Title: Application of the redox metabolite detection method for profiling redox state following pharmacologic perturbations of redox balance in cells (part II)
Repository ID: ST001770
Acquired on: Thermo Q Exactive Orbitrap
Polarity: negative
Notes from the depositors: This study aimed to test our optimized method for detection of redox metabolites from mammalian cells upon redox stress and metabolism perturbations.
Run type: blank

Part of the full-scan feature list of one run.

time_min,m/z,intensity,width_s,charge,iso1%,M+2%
14.51,318.883,2.2e4,28,-,-,-
14.51,126.093,2.1e4,22,-,-,-
14.55,194.947,2.5e4,13,-,-,-
14.55,167.108,2.5e4,18,-,-,-
14.55,198.937,2.4e4,18,-,-,-
14.55,191.020,2.2e4,28,-,-,-
14.55,336.894,2.1e4,15,-,-,-
14.55,276.927,2.0e4,7,-,-,-
14.55,274.925,1.9e4,131,-,-,-
14.55,520.789,1.7e4,7,-,-,-
14.58,194.082,3.3e4,129,-,-,-
14.58,119.050,3.2e4,61,-,-,-
14.58,213.150,2.7e4,195,-,-,-
14.58,134.895,2.3e4,50,-,-,-
14.58,258.948,2.3e4,7,-,-,-
14.58,208.954,2.1e4,20,-,-,-
14.58,182.964,2.1e4,28,-,-,-
14.58,424.835,1.9e4,53,-,-,-
14.62,111.009,2.8e4,85,-,-,-
14.62,125.061,2.7e4,33,-,-,-
14.62,478.816,2.3e4,11,-,-,-
14.62,183.139,2.1e4,48,-,-,-
14.62,192.976,2.0e4,20,-,-,-
14.62,370.861,1.8e4,13,-,-,-
14.66,176.936,2.4e4,37,-,-,-
14.66,430.852,2.3e4,7,-,-,-
14.66,139.077,2.3e4,15,-,-,-
14.66,440.821,1.7e4,12,-,-,-
14.69,288.887,2.0e4,20,-,-,-
14.69,214.939,1.8e4,9,-,-,-
14.73,146.966,2.6e4,24,-,-,-
14.73,298.941,2.5e4,10,-,-,-
14.73,116.080,2.4e4,35,-,-,-
14.73,342.873,2.2e4,7,-,-,-
14.73,272.942,2.0e4,12,-,-,-
14.73,137.987,1.9e4,15,-,-,-
14.73,433.028,1.9e4,18,-,-,-
14.73,190.943,1.8e4,13,-,-,-
14.73,310.879,1.8e4,9,-,-,-
14.77,99.009,2.3e4,9,-,-,-
14.77,135.030,2.0e4,15,-,-,-
14.77,454.843,1.9e4,20,-,-,-
14.80,238.911,3.8e4,8,-,-,-
14.80,320.872,3.2e4,7,-,-,-
14.80,141.056,2.9e4,39,-,-,-
14.80,167.108,2.3e4,15,-,-,-
14.80,194.947,2.2e4,22,-,-,-
14.80,268.925,1.9e4,20,-,-,-
14.80,197.097,1.7e4,13,-,-,-
14.80,221.182,1.7e4,7,-,-,-
14.84,149.061,3.1e4,35,-,-,-
14.84,186.115,2.4e4,53,-,-,-
14.84,338.870,1.9e4,9,-,-,-
14.84,156.139,1.9e4,11,-,-,-
14.88,207.103,2.2e4,31,-,-,-
14.88,187.061,1.8e4,24,-,-,-
14.91,99.926,3.6e4,169,-,-,-
14.91,360.864,3.4e4,20,-,-,-
14.91,122.025,2.3e4,42,-,-,-
14.91,93.019,2.3e4,50,-,-,-
14.91,125.024,2.2e4,28,-,-,-
14.95,125.061,2.9e4,26,-,-,-
14.95,298.047,2.6e4,15,-,-,-
14.95,238.109,2.1e4,11,-,-,-
14.95,133.014,2.1e4,13,-,-,-
14.95,260.924,1.8e4,9,-,-,-
14.95,252.955,1.8e4,12,-,-,-
14.95,238.892,1.8e4,28,-,-,-
14.95,216.124,1.8e4,11,-,-,-
14.99,103.040,2.9e4,33,-,-,-
14.99,152.984,2.8e4,50,-,-,-
14.99,340.910,1.8e4,13,-,-,-
14.99,201.077,1.8e4,15,-,-,-
15.02,143.035,3.0e4,68,-,-,-
15.02,76.982,2.6e4,50,-,-,-
15.02,294.912,2.6e4,25,-,-,-
15.02,154.087,2.4e4,35,-,-,-
15.02,284.268,2.2e4,11,-,-,-
15.02,456.833,2.0e4,9,-,-,-
15.02,460.811,2.0e4,11,-,-,-
15.02,382.865,1.9e4,7,-,-,-
15.06,208.954,2.3e4,55,-,-,-
15.06,229.145,2.2e4,8,-,-,-
15.06,134.913,2.0e4,11,-,-,-
15.06,197.118,1.9e4,20,-,-,-
15.06,458.827,1.9e4,11,-,-,-
15.06,542.795,1.9e4,9,-,-,-
15.06,298.898,1.8e4,23,-,-,-
15.06,225.004,1.8e4,11,-,-,-
15.06,225.186,1.7e4,7,-,-,-
15.10,191.129,2.8e4,90,-,-,-
15.10,432.873,1.9e4,7,-,-,-
15.10,260.924,1.8e4,11,-,-,-
15.10,216.916,1.8e4,22,-,-,-
15.13,316.907,2.7e4,34,-,-,-
15.13,181.087,2.2e4,53,-,-,-
15.13,190.943,1.9e4,18,-,-,-
15.13,93.001,1.9e4,22,-,-,-
15.13,173.046,1.8e4,13,-,-,-
15.17,145.087,2.5e4,44,-,-,-
15.17,376.867,2.1e4,33,-,-,-
15.17,288.887,2.1e4,9,-,-,-
15.17,119.965,2.0e4,31,-,-,-
15.17,318.884,1.7e4,15,-,-,-
15.17,313.079,1.7e4,7,-,-,-
15.21,464.992,2.7e4,23,-,-,-
15.21,176.936,2.7e4,9,-,-,-
15.21,332.867,2.1e4,6,-,-,-
15.21,466.989,1.9e4,83,-,-,-
15.21,137.987,1.9e4,11,-,-,-
15.21,231.176,1.8e4,11,-,-,-
15.24,182.964,1.9e4,22,-,-,-
15.24,236.105,1.9e4,15,-,-,-
15.24,436.845,1.8e4,11,-,-,-
15.28,139.077,3.0e4,50,-,-,-
15.28,392.880,2.8e4,9,-,-,-
15.28,107.934,2.5e4,13,-,-,-
15.28,191.020,2.3e4,11,-,-,-
15.28,116.080,2.3e4,28,-,-,-
15.28,214.939,2.2e4,18,-,-,-
15.28,123.045,2.2e4,15,-,-,-
15.28,187.061,2.1e4,11,-,-,-
15.28,380.896,2.0e4,23,-,-,-
15.31,360.896,2.8e4,25,-,-,-
15.31,340.910,2.1e4,13,-,-,-
15.31,166.041,2.0e4,24,-,-,-
15.31,458.828,1.9e4,13,-,-,-
15.31,174.966,1.9e4,13,-,-,-
15.31,400.889,1.9e4,7,-,-,-
15.35,134.895,2.4e4,15,-,-,-
15.35,130.051,2.3e4,33,-,-,-
15.35,354.892,2.0e4,11,-,-,-
15.35,229.145,1.8e4,13,-,-,-
15.39,80.012,3.2e4,125,-,-,-
15.39,418.836,2.2e4,22,-,-,-
15.39,112.040,2.1e4,9,-,-,-
15.39,236.916,1.7e4,9,-,-,-
15.42,312.172,2.2e4,25,-,-,-
15.42,282.252,2.1e4,24,-,-,-
15.42,96.977,2.1e4,28,-,-,-
15.42,97.029,1.9e4,18,-,-,-
15.42,378.862,1.8e4,11,-,-,-
15.42,318.884,1.7e4,9,-,-,-
15.42,298.941,1.7e4,13,-,-,-
15.46,221.118,3.1e4,24,-,-,-
15.46,211.145,2.6e4,77,-,-,-
15.46,318.877,2.5e4,12,-,-,-
15.46,125.024,2.0e4,13,-,-,-
15.46,227.129,1.9e4,14,-,-,-
15.46,138.983,1.7e4,20,-,-,-
15.50,341.110,2.1e4,7,-,-,-
15.50,93.001,2.1e4,15,-,-,-
15.50,92.026,2.0e4,13,-,-,-
15.50,176.936,1.8e4,11,-,-,-
15.52,236.125,1.8e4,9,-,-,-
15.53,218.905,2.7e4,118,-,-,-
15.53,207.103,2.6e4,116,-,-,-
15.53,107.934,2.2e4,57,-,-,-
15.53,239.129,2.1e4,7,-,-,-
15.53,456.833,2.1e4,10,-,-,-
15.53,380.896,2.0e4,7,-,-,-
15.53,156.139,1.9e4,15,-,-,-
15.53,310.877,1.7e4,7,-,-,-
15.57,137.987,2.6e4,20,-,-,-
15.57,99.009,2.6e4,13,-,-,-
15.57,145.087,2.2e4,20,-,-,-
15.57,478.816,2.0e4,11,-,-,-
15.57,420.844,2.0e4,22,-,-,-
15.61,192.976,2.9e4,77,-,-,-
15.61,187.061,2.2e4,11,-,-,-
15.61,228.940,2.2e4,9,-,-,-
15.61,320.872,1.9e4,11,-,-,-
15.61,180.990,1.8e4,35,-,-,-
15.61,216.916,1.7e4,11,-,-,-
15.61,558.787,1.7e4,9,-,-,-
15.61,336.882,1.7e4,19,-,-,-
15.64,336.893,3.0e4,26,-,-,-
15.64,103.040,2.7e4,20,-,-,-
15.64,116.080,2.2e4,42,-,-,-
15.64,312.875,2.2e4,7,-,-,-
15.64,213.067,2.1e4,26,-,-,-
15.64,454.843,1.8e4,9,-,-,-
15.64,299.044,1.7e4,59,-,-,-
15.68,182.964,2.9e4,42,-,-,-
15.68,122.025,2.7e4,37,-,-,-
15.68,338.870,2.3e4,25,-,-,-
15.68,183.139,2.1e4,18,-,-,-
15.68,380.839,2.1e4,7,-,-,-
15.68,424.834,1.7e4,9,-,-,-
15.72,136.950,2.4e4,28,-,-,-
15.72,252.955,2.2e4,9,-,-,-
15.72,166.041,1.9e4,26,-,-,-
15.72,96.009,1.8e4,9,-,-,-
15.72,109.029,1.8e4,9,-,-,-
15.72,134.913,1.8e4,9,-,-,-
15.72,296.913,1.8e4,18,-,-,-
15.75,378.875,2.8e4,43,-,-,-
15.75,396.855,2.6e4,11,-,-,-
15.75,265.148,2.4e4,25,-,-,-
15.75,538.788,2.2e4,4,-,-,-
15.75,221.182,1.9e4,10,-,-,-
15.79,99.009,2.7e4,15,-,-,-
15.79,93.019,2.4e4,33,-,-,-
15.79,93.001,2.2e4,35,-,-,-
15.79,221.082,1.9e4,9,-,-,-
15.79,222.114,1.8e4,10,-,-,-
15.79,112.040,1.7e4,13,-,-,-
15.83,238.910,3.2e4,12,-,-,-
15.83,279.233,2.5e4,6,-,-,-
15.83,456.834,2.2e4,20,-,-,-
15.83,167.058,2.1e4,13,-,-,-
15.83,490.874,2.1e4,7,-,-,-
15.83,432.873,2.0e4,13,-,-,-
15.83,173.970,1.9e4,15,-,-,-
15.83,180.990,1.7e4,20,-,-,-
15.86,145.087,2.5e4,72,-,-,-
15.86,190.943,2.1e4,35,-,-,-
15.86,170.082,2.0e4,9,-,-,-
15.90,119.050,2.8e4,101,-,-,-
15.90,133.066,2.8e4,99,-,-,-
15.90,167.108,2.4e4,42,-,-,-
15.90,130.051,2.3e4,11,-,-,-
15.90,296.913,2.3e4,7,-,-,-
15.90,96.977,2.0e4,24,-,-,-
15.90,224.166,1.7e4,28,-,-,-
15.90,382.866,1.7e4,15,-,-,-
15.90,332.910,1.7e4,9,-,-,-
15.94,103.040,2.7e4,57,-,-,-
15.94,360.852,2.3e4,26,-,-,-
15.94,174.966,2.2e4,11,-,-,-
15.94,197.118,2.2e4,26,-,-,-
15.94,229.145,2.1e4,9,-,-,-
15.94,318.884,1.9e4,13,-,-,-
15.94,231.176,1.9e4,9,-,-,-
15.94,418.867,1.8e4,11,-,-,-
15.97,181.087,2.3e4,31,-,-,-
15.97,366.941,2.3e4,11,-,-,-
15.97,112.999,2.1e4,18,-,-,-
15.97,134.914,2.0e4,9,-,-,-
15.97,336.882,1.8e4,15,-,-,-
15.97,172.983,1.8e4,15,-,-,-
16.01,318.876,2.9e4,9,-,-,-
16.01,258.948,2.3e4,7,-,-,-
16.01,429.034,2.3e4,11,-,-,-
16.01,418.836,2.0e4,18,-,-,-
16.01,280.873,2.0e4,7,-,-,-
16.01,204.913,1.9e4,13,-,-,-
16.04,173.082,3.3e4,53,-,-,-
16.04,192.920,2.9e4,35,-,-,-
16.04,143.035,2.6e4,48,-,-,-
16.04,99.009,2.6e4,18,-,-,-
16.04,376.867,2.5e4,6,-,-,-
16.04,93.019,2.4e4,18,-,-,-
16.04,118.927,2.3e4,61,-,-,-
16.04,416.846,2.2e4,7,-,-,-
16.04,125.024,2.2e4,24,-,-,-
16.04,211.145,2.1e4,31,-,-,-
16.04,372.914,1.8e4,9,-,-,-
16.08,137.987,2.4e4,15,-,-,-
16.08,191.020,2.2e4,11,-,-,-
16.12,172.106,2.7e4,105,-,-,-
16.12,358.888,2.6e4,12,-,-,-
16.12,134.895,2.4e4,20,-,-,-
16.12,183.139,1.8e4,13,-,-,-
16.12,322.896,1.7e4,10,-,-,-
16.15,340.859,1.7e4,7,-,-,-
16.19,141.056,3.0e4,61,-,-,-
16.19,424.860,2.7e4,9,-,-,-
16.19,207.139,2.6e4,18,-,-,-
16.19,125.061,2.5e4,103,-,-,-
16.19,438.829,2.2e4,13,-,-,-
16.19,119.965,2.2e4,26,-,-,-
16.19,176.936,2.0e4,13,-,-,-
16.19,198.950,1.9e4,24,-,-,-
16.19,222.114,1.9e4,12,-,-,-
16.19,260.924,1.8e4,11,-,-,-
16.23,152.927,2.9e4,33,-,-,-
16.23,402.878,2.7e4,17,-,-,-
16.23,197.097,2.0e4,22,-,-,-
16.23,214.939,2.0e4,39,-,-,-
16.23,318.883,1.9e4,9,-,-,-
16.23,396.854,1.9e4,7,-,-,-
16.26,282.906,2.7e4,29,-,-,-
16.26,253.217,2.3e4,34,-,-,-
16.26,94.990,2.2e4,15,-,-,-
16.26,174.966,2.1e4,9,-,-,-
16.30,208.954,2.8e4,26,-,-,-
16.30,416.860,2.4e4,18,-,-,-
16.30,138.983,2.0e4,35,-,-,-
16.30,336.881,1.8e4,18,-,-,-
16.34,154.088,2.8e4,107,-,-,-
16.34,378.862,2.1e4,7,-,-,-
16.34,225.186,2.1e4,7,-,-,-
16.34,197.166,2.1e4,26,-,-,-
16.34,130.051,1.8e4,11,-,-,-
16.37,141.056,2.7e4,70,-,-,-
16.37,213.150,2.4e4,44,-,-,-
16.37,213.067,2.3e4,44,-,-,-
16.37,216.934,2.1e4,22,-,-,-
16.37,340.859,1.9e4,7,-,-,-
16.41,198.918,2.7e4,59,-,-,-
16.41,408.858,2.5e4,7,-,-,-
16.41,172.983,2.4e4,15,-,-,-
16.41,316.888,2.3e4,10,-,-,-
16.41,299.881,2.0e4,9,-,-,-
16.41,276.926,1.9e4,15,-,-,-
16.41,360.852,1.8e4,15,-,-,-
16.45,384.868,3.8e4,20,-,-,-
16.45,116.080,2.6e4,15,-,-,-
16.45,114.020,2.4e4,44,-,-,-
16.45,99.008,2.3e4,20,-,-,-
16.45,118.927,2.0e4,9,-,-,-
16.45,478.816,1.8e4,7,-,-,-
16.48,167.108,2.2e4,26,-,-,-
16.48,191.020,2.1e4,13,-,-,-
16.52,258.916,2.9e4,20,-,-,-
16.52,191.129,2.7e4,39,-,-,-
16.52,420.844,2.2e4,8,-,-,-
16.52,221.182,2.2e4,10,-,-,-
16.52,354.892,1.8e4,9,-,-,-
16.52,235.155,1.8e4,13,-,-,-
16.52,112.999,1.7e4,26,-,-,-
16.56,159.066,3.4e4,53,-,-,-
16.56,174.966,2.1e4,11,-,-,-
16.59,96.977,2.3e4,24,-,-,-
16.59,207.139,1.9e4,31,-,-,-
16.63,180.952,2.3e4,33,-,-,-
16.63,93.001,2.2e4,15,-,-,-
16.63,134.895,2.0e4,26,-,-,-
16.67,336.882,2.5e4,6,-,-,-
16.67,231.006,2.2e4,36,-,-,-
16.67,201.077,2.1e4,13,-,-,-
16.67,424.848,1.7e4,20,-,-,-
16.70,238.910,2.8e4,6,-,-,-
16.70,314.923,1.9e4,10,-,-,-
16.70,152.927,1.9e4,13,-,-,-
16.74,422.865,2.2e4,11,-,-,-
16.74,173.970,2.2e4,20,-,-,-
16.77,182.964,2.6e4,55,-,-,-
16.77,117.056,2.5e4,35,-,-,-
16.77,394.865,2.0e4,4,-,-,-
16.77,167.108,1.8e4,11,-,-,-
16.81,130.051,2.8e4,61,-,-,-
16.81,211.145,2.5e4,13,-,-,-
16.81,380.896,2.0e4,9,-,-,-
16.85,218.905,2.6e4,35,-,-,-
16.85,181.087,2.1e4,11,-,-,-
16.85,498.806,2.1e4,7,-,-,-
16.85,342.874,1.9e4,7,-,-,-
16.85,362.873,1.8e4,4,-,-,-
16.85,236.975,1.7e4,20,-,-,-
16.88,248.973,3.4e4,24,-,-,-
16.88,111.009,3.2e4,22,-,-,-
16.88,139.077,2.9e4,112,-,-,-
16.88,396.873,2.8e4,15,-,-,-
16.88,166.051,2.5e4,24,-,-,-
16.88,116.080,2.0e4,13,-,-,-
16.88,247.171,1.9e4,13,-,-,-
16.88,299.045,1.9e4,7,-,-,-
16.92,252.955,3.2e4,18,-,-,-
16.92,156.968,3.1e4,85,-,-,-
16.92,316.888,2.9e4,5,-,-,-
16.92,278.890,2.8e4,8,-,-,-
16.92,152.927,2.8e4,18,-,-,-
16.92,318.877,2.5e4,26,-,-,-
16.92,198.918,2.5e4,24,-,-,-
16.92,204.913,2.3e4,18,-,-,-
16.92,213.150,2.3e4,37,-,-,-
16.92,402.878,2.2e4,20,-,-,-
16.92,382.878,2.1e4,16,-,-,-
16.92,374.879,2.0e4,13,-,-,-
16.92,392.881,1.9e4,13,-,-,-
16.92,100.040,1.9e4,13,-,-,-
16.96,228.941,2.6e4,9,-,-,-
16.99,88.040,2.3e4,20,-,-,-
16.99,180.952,2.3e4,20,-,-,-
16.99,334.906,2.0e4,15,-,-,-
16.99,135.030,1.9e4,9,-,-,-
16.99,125.097,1.8e4,9,-,-,-
16.99,336.882,1.8e4,11,-,-,-
16.99,251.947,1.8e4,9,-,-,-
16.99,153.056,1.7e4,9,-,-,-
17.03,192.920,2.4e4,18,-,-,-
17.03,96.978,2.2e4,26,-,-,-
17.03,180.990,2.0e4,35,-,-,-
17.03,99.926,1.9e4,20,-,-,-
17.03,358.869,1.7e4,11,-,-,-
17.05,376.867,2.2e4,24,-,-,-
17.07,378.850,3.2e4,15,-,-,-
17.07,167.108,2.4e4,24,-,-,-
17.07,392.880,1.8e4,26,-,-,-
17.10,133.066,2.9e4,35,-,-,-
17.10,296.913,2.7e4,24,-,-,-
17.10,292.948,1.9e4,11,-,-,-
17.10,336.876,1.9e4,8,-,-,-
17.10,211.145,1.9e4,11,-,-,-
17.10,394.877,1.9e4,10,-,-,-
17.10,236.106,1.8e4,9,-,-,-
17.14,191.129,2.7e4,42,-,-,-
17.14,434.870,1.9e4,4,-,-,-
